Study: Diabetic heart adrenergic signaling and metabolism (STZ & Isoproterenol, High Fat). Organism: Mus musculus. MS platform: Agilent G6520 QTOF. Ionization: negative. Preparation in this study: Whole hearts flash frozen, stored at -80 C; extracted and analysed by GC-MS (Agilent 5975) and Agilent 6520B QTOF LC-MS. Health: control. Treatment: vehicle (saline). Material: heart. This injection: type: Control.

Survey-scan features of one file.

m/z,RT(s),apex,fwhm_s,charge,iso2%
818.556,2040,1.2e3,10,-,-
327.220,2041,8.4e2,41,-,-
913.554,2042,1.1e3,46,-,-
285.087,2042,1.1e3,46,-,-
804.547,2042,1.1e3,29,-,-
232.912,2042,1.1e3,60,-,-
890.549,2043,1.1e3,63,-,-
247.036,2045,1.2e3,12,-,-
849.570,2045,8.7e2,18,1,-
380.960,2047,8.4e2,81,-,-
257.913,2047,8.2e2,46,-,-
681.551,2048,1.1e3,36,-,-
727.515,2050,1.6e3,50,-,-
282.241,2050,8.3e2,32,-,-
422.212,2051,1.1e3,53,-,-
913.551,2052,1.2e3,36,-,-
834.515,2052,1.1e3,67,-,-
840.528,2053,1.1e3,12,-,-
909.577,2053,1.0e3,52,-,-
232.990,2054,1.0e3,37,-,-
780.535,2055,1.3e3,71,-,-
914.558,2055,8.3e2,46,-,-
842.530,2056,1.2e3,87,1,-
806.539,2056,1.2e3,12,-,-
247.033,2057,1.3e3,21,-,-
683.557,2057,1.1e3,41,-,-
519.092,2057,1.1e3,44,-,-
280.971,2059,9.9e2,39,-,-
1187.708,2060,8.9e2,60,-,-
233.030,2060,8.8e2,12,-,-
778.537,2061,1.4e3,57,-,-
805.559,2061,8.2e2,58,-,-
249.024,2061,7.9e2,15,-,-
728.521,2062,8.2e2,28,-,-
906.592,2063,1.6e3,68,1,-
883.554,2063,9.9e2,35,-,-
753.504,2063,8.2e2,56,-,-
779.544,2064,8.2e2,10,-,-
600.495,2067,9.0e2,12,-,-
1121.985,2067,8.7e2,40,-,-
247.037,2068,1.3e3,12,-,-
701.480,2068,1.2e3,9,1,-
391.274,2068,9.8e2,43,-,-
683.567,2069,1.0e3,6,-,-
728.529,2071,8.1e2,26,-,-
938.972,2075,7.9e2,18,-,-
406.139,2081,9.3e2,11,-,-
700.513,2083,1.2e3,7,-,-
806.555,2085,1.2e3,21,-,-
842.550,2085,8.8e2,9,-,-
677.479,2086,9.6e2,9,-,-
282.242,2088,8.9e2,9,-,-
120.031,2088,8.5e2,16,-,-
465.108,2090,7.9e2,9,-,-
676.480,2094,1.6e3,15,-,-
